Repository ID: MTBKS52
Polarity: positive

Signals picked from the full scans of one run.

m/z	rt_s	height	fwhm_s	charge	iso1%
386.085	214	6.4e1	4	-	-
127.076	214	4.4e1	3	-	-
195.068	214	3.4e1	4	-	-
369.079	214	2.3e1	4	-	-
351.085	214	1.5e1	3	-	-
425.034	214	2.6e1	5	-	-
481.030	214	2.3e1	3	-	-
154.989	214	1.6e1	6	-	-
411.049	214	1.5e1	4	-	-
608.108	217	6.7e1	3	-	-
613.129	217	6.2e1	4	-	-
634.055	217	4.8e1	3	-	-
584.149	218	6.5e1	4	-	-
597.154	218	3.8e1	3	-	-
158.003	219	2.3e1	12	-	-
334.152	219	1.9e1	2	-	-
145.932	219	1.5e1	9	-	-
393.156	220	2.2e1	3	-	-
444.215	221	7.4e1	2	-	-
727.217	221	2.4e1	4	-	-
302.202	221	1.6e1	4	-	-
671.186	221	2.2e1	3	-	-
595.167	222	4.4e1	3	-	-
261.002	222	4.2e1	4	-	-
141.960	223	4.5e1	12	-	-
401.161	223	2.4e1	4	-	-
221.070	223	2.2e1	5	-	-
102.011	223	1.4e1	9	-	-
186.959	224	3.5e1	3	-	-
112.018	224	1.5e1	9	-	-
130.968	225	5.7e1	32	-	-
111.020	226	3.7e1	36	-	-
115.967	226	1.5e1	14	-	-
338.547	228	3.8e1	7	2	58
581.716	228	5.7e1	4	-	-
1794.346	228	5.2e1	5	-	-
629.149	228	1.8e1	3	-	-
597.147	229	7.0e1	5	1	32
681.069	229	6.5e1	5	1	36
341.143	229	2.0e1	4	-	-
